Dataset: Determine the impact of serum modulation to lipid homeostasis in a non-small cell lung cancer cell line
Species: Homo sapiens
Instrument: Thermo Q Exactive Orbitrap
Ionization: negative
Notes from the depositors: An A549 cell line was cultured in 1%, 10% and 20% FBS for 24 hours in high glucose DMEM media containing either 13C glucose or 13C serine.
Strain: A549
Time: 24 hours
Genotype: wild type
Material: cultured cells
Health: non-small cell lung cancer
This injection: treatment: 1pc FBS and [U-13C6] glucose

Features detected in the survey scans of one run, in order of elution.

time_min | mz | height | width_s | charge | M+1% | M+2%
24.23 | 631.136 | 4.5e4 | 8 | - | - | -
24.24 | 913.136 | 5.0e4 | 49 | - | - | -
24.24 | 1013.712 | 4.6e4 | 12 | - | - | -
24.24 | 1110.224 | 4.4e4 | 3 | - | - | -
24.26 | 933.195 | 5.7e4 | 37 | - | - | -
24.26 | 881.156 | 5.1e4 | 14 | - | - | -
24.27 | 634.153 | 4.6e4 | 4 | - | - | -
24.27 | 787.177 | 4.5e4 | 15 | - | - | -
24.28 | 655.138 | 8.5e4 | 257 | - | - | -
24.28 | 647.130 | 5.0e4 | 32 | - | - | -
24.28 | 1168.255 | 4.6e4 | 17 | - | - | -
24.28 | 982.193 | 4.4e4 | 8 | - | - | -
24.30 | 991.194 | 7.9e4 | 34 | - | - | -
24.30 | 1104.242 | 5.4e4 | 18 | - | - | -
24.30 | 796.179 | 4.4e4 | 9 | - | - | -
24.32 | 860.194 | 5.6e4 | 15 | - | - | -
24.32 | 1008.182 | 5.1e4 | 28 | - | - | -
24.32 | 738.143 | 4.5e4 | 18 | - | - | -
24.33 | 1063.274 | 5.3e4 | 47 | - | - | -
24.34 | 630.116 | 4.7e4 | 20 | - | - | -
24.35 | 785.108 | 6.7e4 | 851 | - | - | -
24.35 | 924.207 | 5.5e4 | 37 | - | - | -
24.37 | 628.119 | 1.5e5 | 227 | - | - | -
24.37 | 630.099 | 6.2e4 | 209 | - | - | -
24.37 | 606.117 | 5.6e4 | 26 | - | - | -
24.37 | 1014.180 | 5.6e4 | 17 | - | - | -
24.37 | 477.086 | 4.3e4 | 7 | - | - | -
24.38 | 945.170 | 5.2e4 | 35 | - | - | -
24.38 | 817.141 | 4.5e4 | 12 | - | - | -
24.39 | 1040.227 | 4.4e4 | 9 | - | - | -
24.41 | 873.193 | 5.2e4 | 10 | - | - | -
24.42 | 1137.212 | 5.4e4 | 34 | - | - | -
24.43 | 479.070 | 6.7e4 | 826 | - | - | -
24.43 | 551.164 | 6.5e4 | 747 | - | - | -
24.43 | 1037.223 | 5.7e4 | 84 | - | - | -
24.43 | 471.099 | 4.5e4 | 12 | - | - | -
24.44 | 987.224 | 5.1e4 | 11 | - | - | -
24.44 | 911.170 | 4.7e4 | 23 | - | - | -
24.47 | 730.194 | 1.8e5 | 1007 | - | - | -
24.47 | 764.160 | 1.5e5 | 1015 | - | - | -
